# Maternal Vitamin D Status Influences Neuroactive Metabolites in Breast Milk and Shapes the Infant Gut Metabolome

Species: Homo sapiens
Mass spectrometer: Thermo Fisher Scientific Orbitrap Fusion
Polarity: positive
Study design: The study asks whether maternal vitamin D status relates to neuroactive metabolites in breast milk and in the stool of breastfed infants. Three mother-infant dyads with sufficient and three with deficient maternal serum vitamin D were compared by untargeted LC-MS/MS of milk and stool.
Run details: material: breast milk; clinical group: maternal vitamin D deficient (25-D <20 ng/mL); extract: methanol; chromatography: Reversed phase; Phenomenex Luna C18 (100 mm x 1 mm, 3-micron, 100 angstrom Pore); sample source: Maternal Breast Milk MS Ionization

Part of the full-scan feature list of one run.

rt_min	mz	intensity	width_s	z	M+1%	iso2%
22.77	371.3639	2.3e4	2	-	-	-
22.77	404.9545	1.5e4	11	-	-	-
22.79	480.3078	8.8e4	12	-	-	-
22.79	112.5197	1.2e4	22	-	-	-
22.80	371.3006	9.1e4	3	1	21	-
22.80	543.2849	4.1e4	157	-	-	-
22.80	371.2874	2.1e4	7	-	-	-
22.82	615.3419	1.8e4	144	-	-	-
22.83	481.3112	2.3e4	11	-	-	-
22.83	219.1743	1.7e4	14	-	-	-
22.83	372.3016	1.7e4	11	-	-	-
22.84	371.3405	2.5e4	6	-	-	-
22.85	371.3641	2.3e4	7	-	-	-
22.86	212.0528	4.4e4	11	-	-	-
22.88	371.2631	2.6e4	7	-	-	-
22.88	522.3546	2.0e4	11	1	34	-
22.90	165.9829	2.7e4	102	-	-	-
22.90	265.2161	2.1e4	13	-	-	-
22.91	339.3451	4.7e4	238	-	-	-
22.92	371.2999	7.9e4	5	1	31	-
22.92	237.1849	1.3e4	17	-	-	-
22.95	289.1539	3.9e4	10	-	-	-
22.95	403.2704	1.6e4	9	-	-	-
22.96	335.2094	1.6e4	9	-	-	-
22.96	374.1382	1.6e4	11	-	-	-
22.96	423.7836	1.3e4	11	2	60	-
22.97	371.2923	2.1e4	3	-	-	-
22.98	211.1094	1.5e4	11	-	-	-
22.99	312.2298	1.4e4	10	-	-	-
22.99	208.0986	1.4e4	9	-	-	-
23.00	207.1009	3.8e4	10	-	-	-
23.00	190.0009	1.2e4	8	-	-	-
23.02	212.1838	2.3e4	11	-	-	-
23.07	371.2616	2.0e4	2	-	-	-
23.11	371.3544	1.2e4	10	-	-	-
23.14	372.3003	1.6e4	23	-	-	-
23.17	112.5197	1.3e4	27	-	-	-
23.17	193.1587	1.2e4	12	-	-	-
23.18	209.1536	2.3e4	12	-	-	-
23.18	427.3608	2.0e4	13	-	-	-
23.18	371.2304	1.5e4	3	1	33	-
23.19	344.2279	2.6e4	606	-	-	-
23.19	204.1383	2.1e4	10	-	-	-
23.20	255.2430	1.5e4	9	-	-	-
23.20	371.3405	2.7e4	8	-	-	-
23.20	372.3036	2.5e4	7	-	-	-
23.20	371.4010	1.7e4	23	-	-	-
23.23	480.3078	2.9e4	14	1	28	-
23.23	371.2809	1.3e4	5	-	-	-
23.24	371.3006	9.9e4	15	-	-	-
23.26	371.2277	1.7e4	12	-	-	-
23.26	278.1918	1.2e4	64	-	-	-
23.26	371.3661	2.0e4	7	-	-	-
23.29	438.2975	2.2e4	13	-	-	-
23.29	365.1363	1.7e4	10	-	-	-
23.30	371.3594	1.2e4	11	-	-	-
23.32	249.1849	5.8e4	11	-	-	-
23.33	371.2659	1.6e4	7	-	-	-
23.34	271.2267	3.8e4	20	1	20	-
23.35	372.3034	2.4e4	4	-	-	-
23.35	371.3480	1.4e4	5	-	-	-
23.35	343.1540	1.2e4	14	-	-	-
23.36	371.2260	1.9e4	14	-	-	-
23.37	325.1419	1.2e4	9	-	-	-
23.37	250.1882	1.1e4	7	-	-	-
23.37	327.1126	1.4e4	11	-	-	-
23.38	371.3628	2.1e4	2	-	-	-
23.38	371.2593	1.9e4	2	-	-	-
23.42	372.3033	2.0e4	6	-	-	-
23.42	257.1900	1.4e4	13	-	-	-
23.43	369.3193	1.7e4	5	-	-	-
23.44	371.2624	2.0e4	5	-	-	-
23.44	335.2791	1.5e4	12	-	-	-
23.46	291.2529	2.7e4	12	-	-	-
23.46	308.2794	2.2e4	12	-	-	-
23.47	309.6875	1.2e4	8	-	-	-
23.48	371.3002	9.0e4	6	1	24	-
23.48	313.2350	2.6e4	12	-	-	-
23.49	277.1798	1.2e4	13	-	-	-
23.50	255.2318	3.3e4	14	-	-	-
23.50	294.2063	2.4e4	10	1	25	-
23.50	221.1172	2.2e4	11	-	-	-
23.50	371.2879	1.8e4	11	-	-	-
23.50	112.5196	1.3e4	12	-	-	-
23.50	371.3684	2.3e4	4	-	-	-
23.51	203.1430	1.8e4	16	-	-	-
23.51	247.2267	1.7e4	13	-	-	-
23.53	195.1380	1.7e4	20	-	-	-
23.54	371.3004	1.0e5	9	-	-	-
23.54	371.4020	1.6e4	14	-	-	-
23.55	371.2925	1.9e4	3	-	-	-
23.58	371.3525	1.8e4	6	-	-	-
23.63	277.2161	6.6e4	16	1	24	-
23.63	355.2245	1.8e4	10	-	-	-
23.64	317.2086	3.1e4	9	-	-	-
23.64	620.4353	1.6e4	10	1	32	-
23.66	576.4094	1.7e4	10	1	32	-
23.68	298.2035	3.3e4	129	-	-	-
23.70	372.3013	2.3e4	36	-	-	-
23.71	610.3629	2.3e4	157	1	44	-
23.71	298.7049	1.5e4	4	-	-	-
23.73	371.2836	1.5e4	4	-	-	-
23.73	112.5197	1.3e4	36	-	-	-
23.73	371.4040	1.3e4	4	-	-	-
23.76	532.3836	1.5e4	11	-	-	-
23.76	371.4005	1.5e4	16	-	-	-
23.78	207.0175	5.1e4	641	-	-	-
23.78	371.3524	1.4e4	4	-	-	-
23.79	488.3576	1.4e4	9	-	-	-
23.79	371.2281	1.8e4	23	1	32	-
23.80	371.3003	8.9e4	8	-	-	-
23.80	371.2603	1.7e4	12	-	-	-
23.82	306.1897	5.9e4	164	-	-	-
23.83	371.2886	1.9e4	8	-	-	-
23.84	405.2614	1.3e4	14	-	-	-
23.85	365.1362	4.3e4	21	-	-	-
23.86	272.2583	8.2e4	11	1	19	-
23.87	371.4031	1.4e4	9	-	-	-
23.88	371.2645	2.4e4	7	-	-	-
23.88	371.3482	1.4e4	4	-	-	-
23.89	356.2797	2.1e4	10	1	27	-
23.91	372.3037	2.7e4	18	-	-	-
23.91	361.2352	2.1e4	8	-	-	-
23.91	371.3443	1.8e4	10	-	-	-
23.91	383.2786	1.2e4	12	-	-	-
23.92	317.2087	3.1e4	12	-	-	-
23.92	464.3130	2.1e4	12	-	-	-
23.94	277.2162	4.8e4	13	-	-	-
23.94	290.2148	1.1e4	37	-	-	-
23.95	371.3658	2.5e4	7	-	-	-
23.98	343.1540	3.0e4	22	-	-	-
23.98	371.3405	2.9e4	5	-	-	-
23.98	163.0754	4.9e4	24	-	-	-
23.99	165.9910	4.3e4	624	-	-	-
24.01	371.2889	2.0e4	6	-	-	-
24.03	434.3007	1.1e4	8	-	-	-
24.05	111.5220	3.0e4	26	-	-	-
24.05	371.2847	1.8e4	4	1	33	-
24.06	421.2322	4.8e4	11	1	22	-
24.06	444.3080	1.8e4	8	-	-	-
24.06	467.2876	1.5e4	7	-	-	-
24.08	371.2635	2.5e4	6	-	-	-
24.09	451.3170	1.2e4	47	-	-	-
24.10	277.6902	3.8e4	164	2	33	-
24.10	524.8708	3.0e4	42	-	-	-
24.10	427.3608	2.7e4	32	-	-	-
24.11	372.3037	2.6e4	8	-	-	-
24.11	371.3612	1.9e4	6	-	-	-
24.11	494.3724	1.5e4	3	-	-	-
24.12	363.2202	2.0e4	11	-	-	-
24.12	603.4912	1.2e4	37	-	-	-
24.13	502.3594	1.3e4	12	2	72	-
24.17	372.3034	2.1e4	2	-	-	-
24.18	371.3993	1.6e4	14	-	-	-
24.18	371.3482	1.4e4	7	-	-	-
24.18	434.3009	1.3e4	6	-	-	-
24.21	273.1848	1.9e4	14	-	-	-
24.21	372.3031	1.8e4	4	-	-	-
24.24	371.2637	1.9e4	3	-	-	-
24.24	471.8302	1.9e4	55	-	-	-
24.25	371.3560	1.2e4	6	-	-	-
24.26	379.2381	1.6e4	60	-	-	-
24.26	165.9829	2.2e4	75	-	-	-
24.31	335.1252	2.3e4	8	-	-	-
24.32	371.2847	1.9e4	8	-	-	-
24.33	351.0995	1.4e4	8	-	-	-
24.37	372.3036	2.7e4	7	-	-	-
24.37	371.2652	1.7e4	7	-	-	-
24.37	269.2474	1.4e4	16	-	-	-
24.39	371.2767	1.2e4	25	-	-	-
24.41	371.3659	2.6e4	35	-	-	-
24.41	371.2594	1.4e4	5	-	-	-
24.42	306.6910	2.4e4	132	-	-	-
24.43	434.3007	1.3e4	5	-	-	-
24.43	371.3571	1.2e4	7	-	-	-
24.45	371.2620	1.7e4	18	-	-	-
24.46	371.2852	1.3e4	2	-	-	-
24.47	371.3524	1.4e4	20	-	-	-
24.47	371.2311	1.2e4	14	-	-	-
24.48	372.3035	1.9e4	5	-	-	-
24.49	329.2022	1.7e4	31	-	-	-
24.50	279.2318	8.9e4	11	1	20	-
24.50	369.3190	1.5e4	5	-	-	-
24.50	472.3318	1.1e4	14	-	-	-
24.51	319.2243	2.0e4	10	-	-	-
24.52	524.3731	3.6e4	65	-	-	-
24.53	525.3715	2.2e4	60	-	-	-
24.53	434.3004	1.4e4	14	-	-	-
24.54	209.0130	2.2e4	580	-	-	-
24.56	371.2954	4.7e4	4	-	-	-
24.57	328.7010	4.5e4	101	-	-	-
24.57	371.2887	2.0e4	9	-	-	-
24.57	482.3681	1.4e4	30	-	-	-
24.58	523.8720	4.9e4	54	-	-	-
24.59	274.1882	1.9e4	11	-	-	-
24.59	371.3445	1.9e4	12	-	-	-
24.61	371.3483	1.3e4	7	-	-	-
24.62	273.1848	8.4e4	12	-	-	-
24.62	371.2954	3.6e4	2	-	-	-
24.62	443.2976	1.8e4	29	-	-	-
24.62	614.4460	1.4e4	13	1	34	-
24.63	371.3001	8.5e4	5	-	-	-
24.63	438.3421	1.4e4	18	-	-	-
24.65	503.3585	1.2e4	41	-	-	-
24.66	525.8709	1.2e4	9	-	-	-
24.68	361.2223	3.1e4	11	1	24	-
24.68	372.3037	2.4e4	10	-	-	-
24.68	383.2036	3.3e4	11	-	-	-
24.68	111.5220	2.9e4	74	-	-	-
24.70	378.2482	1.2e4	8	-	-	-
24.72	399.2715	2.4e4	27	-	-	-
24.72	150.0267	2.2e4	11	-	-	-
24.72	303.1805	1.9e4	8	-	-	-
24.72	355.2458	1.9e4	26	-	-	-
24.72	570.4203	1.7e4	13	1	43	-
24.72	434.3004	1.6e4	10	-	-	-
24.72	575.3756	1.4e4	13	-	-	-
24.72	148.0685	1.2e4	83	-	-	-
24.72	394.3161	1.2e4	26	-	-	-
24.74	371.2849	1.4e4	7	-	-	-
24.75	371.3010	1.0e5	17	-	-	-
24.75	327.2713	2.7e4	119	-	-	-
24.75	205.0859	9.3e4	12	1	13	-
24.75	301.1409	3.8e4	10	-	-	-
24.75	371.2929	2.3e4	5	-	-	-
24.75	209.0696	1.4e4	10	-	-	-
24.76	371.3995	1.9e4	11	-	-	-
24.78	409.2711	5.6e4	187	-	-	-
24.78	417.3766	2.3e4	12	-	-	-
24.78	526.3942	1.8e4	30	-	-	-
24.78	470.4199	1.8e4	17	-	-	-
24.78	531.3496	1.4e4	14	-	-	-
24.78	365.1059	1.4e4	81	-	-	-
24.78	371.3815	1.2e4	5	-	-	-
24.78	321.1665	1.2e4	10	-	-	-
24.78	341.1283	6.7e4	16	-	-	-
24.79	181.9882	1.5e4	13	-	-	-
24.80	429.3683	1.6e4	15	-	-	-
24.80	439.0825	1.2e4	13	-	-	-
24.82	341.1531	9.2e4	12	1	17	-
24.82	495.2999	7.3e4	10	1	31	-
24.82	395.3036	2.4e4	38	-	-	-
24.82	410.2747	1.6e4	42	-	-	-
24.82	536.3266	1.3e4	10	-	-	-
24.82	337.1574	1.2e4	11	-	-	-
24.84	434.3009	1.3e4	8	-	-	-
24.85	371.2888	2.2e4	5	-	-	-
24.85	140.9957	1.5e4	13	-	-	-
24.87	371.3667	2.2e4	20	-	-	-
24.87	371.4024	1.5e4	8	-	-	-
24.87	343.1507	1.2e4	8	-	-	-
24.88	344.1521	1.6e4	14	-	-	-
24.88	342.1314	1.4e4	16	-	-	-
24.89	487.3235	1.9e4	9	-	-	-
24.89	298.2457	1.6e4	21	-	-	-
24.89	602.4462	1.6e4	14	-	-	-
24.89	409.3098	1.2e4	38	-	-	-
24.90	371.2612	2.1e4	4	-	-	-
24.93	372.3036	2.5e4	13	-	-	-
24.95	434.3004	1.3e4	13	-	-	-
24.96	371.3006	9.7e4	6	-	-	-
24.99	123.0791	1.2e4	261	-	-	-
25.00	372.3032	2.2e4	3	-	-	-
25.00	369.3195	1.8e4	4	-	-	-
25.00	322.2950	1.4e4	11	-	-	-
25.00	261.2424	1.2e4	14	-	-	-
25.01	349.2950	1.2e4	13	-	-	-
25.02	305.2686	2.7e4	15	-	-	-
25.02	327.2507	2.2e4	16	-	-	-
25.03	371.2303	1.4e4	2	-	-	-
25.03	308.6890	5.3e4	28	-	-	-
25.05	371.3487	1.3e4	3	-	-	-
25.08	265.2525	2.0e4	13	-	-	-
25.08	371.3978	1.5e4	2	-	-	-
25.08	434.3008	1.2e4	7	-	-	-
25.08	341.2663	1.4e4	19	-	-	-
25.08	483.3268	1.4e4	12	-	-	-
25.09	327.7032	9.1e4	129	-	-	-
25.09	306.1898	4.9e4	26	2	38	-
25.09	112.5197	1.4e4	21	-	-	-
25.09	336.3107	1.3e4	16	-	-	-
25.10	284.9108	1.6e4	21	-	-	-
25.11	371.3005	1.0e5	5	1	27	-
25.11	371.2634	2.4e4	8	-	-	-
25.11	471.8303	1.6e4	21	-	-	-
25.13	482.3234	5.0e4	14	-	-	-
25.13	525.3725	3.0e4	21	1	19	-
25.13	524.8705	2.8e4	20	-	-	-
25.13	543.2850	2.3e4	24	-	-	-
25.13	494.3725	1.3e4	15	2	78	-
25.14	371.2928	2.2e4	6	-	-	-
25.15	372.3037	2.5e4	5	-	-	-
25.16	523.8721	5.2e4	24	-	-	-
25.16	381.4086	1.6e4	148	-	-	-
25.17	524.3715	7.4e4	15	-	-	-
25.17	328.2046	3.8e4	27	-	-	-
25.17	329.2023	1.8e4	25	-	-	-
25.17	525.8707	1.2e4	16	-	-	-
25.18	610.3628	1.4e4	23	-	-	-
25.18	503.3588	1.2e4	23	-	-	-
25.18	634.4512	1.1e4	11	-	-	-
25.20	305.6913	3.8e4	28	-	-	-
25.22	371.4013	1.6e4	4	1	28	-
25.22	195.0877	8.1e4	3	-	-	-
25.22	371.2947	3.0e4	7	-	-	-
25.23	590.4253	1.4e4	15	1	43	-
25.29	335.2581	1.3e4	10	-	-	-
25.31	371.3005	9.6e4	6	1	23	-
25.31	369.3188	1.9e4	3	-	-	-
25.31	546.3993	1.5e4	16	1	44	-
25.32	371.3519	1.4e4	5	-	-	-
25.32	434.3006	1.4e4	12	-	-	-
25.35	371.3658	1.8e4	8	-	-	-
25.35	200.6033	1.4e4	10	-	-	-
25.35	303.2529	7.0e4	10	-	-	-
25.35	416.2860	2.2e4	11	-	-	-
25.35	371.3483	1.6e4	4	-	-	-
25.35	434.3004	1.5e4	5	-	-	-
25.36	437.7991	5.3e4	14	-	-	-
25.36	438.7970	2.2e4	14	-	-	-
25.36	330.2128	1.3e4	7	-	-	-
25.37	371.3005	8.0e4	3	1	23	-
25.37	371.2278	1.9e4	10	-	-	-
25.37	322.2264	1.2e4	10	-	-	-
25.38	397.1906	2.4e4	13	1	25	-
25.38	220.1164	1.3e4	10	-	-	-
25.38	211.2057	3.3e4	10	-	-	-
25.38	408.2994	1.8e4	11	-	-	-
25.38	229.2162	1.7e4	11	-	-	-
25.39	331.2129	8.7e4	9	2	39	-
25.39	417.2860	6.3e4	14	2	60	-
25.39	190.0009	3.6e4	12	-	-	-
25.39	482.3350	2.2e4	7	2	65	-
25.39	405.1778	1.8e4	13	-	-	-
25.39	332.7122	1.7e4	8	-	-	-
25.39	371.4009	1.6e4	6	-	-	-
25.39	191.9963	1.5e4	12	-	-	-
25.39	329.7143	1.3e4	8	-	-	-
25.39	602.4445	1.2e4	6	2	75	-
25.40	568.9094	4.5e4	9	2	55	-
25.40	304.2563	1.6e4	9	-	-	-
25.40	502.3732	1.5e4	14	-	-	-
25.41	516.3662	1.2e4	10	2	72	-
25.41	408.8011	1.2e4	13	-	-	-
25.41	222.1143	7.0e4	11	2	26	-
25.41	371.4038	1.6e4	5	-	-	-
25.41	241.6298	1.4e4	11	-	-	-
25.41	223.1130	1.3e4	8	-	-	-
25.41	439.2985	1.3e4	15	-	-	-
25.41	507.3285	1.2e4	12	-	-	-
25.42	568.4081	5.5e4	10	-	-	-
25.42	332.2105	3.8e4	9	-	-	-
25.42	438.3005	3.5e4	12	-	-	-
25.42	418.2837	2.4e4	13	2	68	-
25.42	365.2447	2.2e4	14	-	-	-
25.42	191.6169	1.9e4	10	-	-	-
25.42	434.3002	1.7e4	5	-	-	-
25.42	492.4256	1.1e4	25	-	-	-
25.43	463.3025	1.4e4	12	-	-	-
25.43	458.3472	1.3e4	15	-	-	-
25.47	371.2286	1.6e4	9	-	-	-
25.47	405.2634	1.2e4	16	-	-	-
25.51	371.2655	2.6e4	15	-	-	-
25.52	397.2947	1.2e4	12	-	-	-
25.52	195.0877	8.9e4	28	-	-	-
25.52	375.2502	3.5e4	19	1	26	-
25.52	370.2950	3.3e4	17	-	-	-
25.52	227.1278	2.5e4	19	-	-	-
25.52	414.3211	1.7e4	14	-	-	-
25.52	371.3994	1.4e4	5	-	-	-
25.53	183.1016	2.9e4	22	-	-	-
25.54	372.3025	1.9e4	12	-	-	-
25.55	324.1468	2.0e4	10	-	-	-
25.55	419.2764	1.9e4	17	-	-	-
25.56	371.3622	1.9e4	3	-	-	-
25.56	165.9829	1.7e4	28	-	-	-
25.56	371.3571	1.2e4	11	-	-	-
25.56	371.2779	1.2e4	6	-	-	-
25.57	379.2381	1.5e4	77	-	-	-
25.58	371.4018	1.6e4	18	-	-	-
25.59	331.2243	2.1e4	12	-	-	-
25.59	434.3008	1.5e4	18	-	-	-
25.60	371.2256	1.7e4	7	-	-	-
25.61	353.2685	1.7e4	14	-	-	-
25.63	442.2937	1.2e4	8	-	-	-
25.66	525.3715	2.5e4	14	-	-	-
25.66	371.3007	8.8e4	8	1	21	-
25.67	371.2912	1.4e4	9	-	-	-
25.67	371.2880	1.4e4	7	-	-	-
25.70	371.3443	2.3e4	7	-	-	-
25.71	371.2634	1.8e4	10	-	-	-
25.72	371.2272	1.7e4	6	-	-	-
25.73	299.2580	3.7e4	35	1	25	-
25.73	371.3535	1.2e4	7	-	-	-
25.77	191.6169	1.2e4	9	-	-	-
25.79	417.2860	2.9e4	12	-	-	-
25.79	190.0009	1.8e4	12	-	-	-
25.79	331.7145	1.2e4	7	-	-	-
25.80	438.7969	1.9e4	10	-	-	-
25.81	211.2056	1.4e4	11	-	-	-
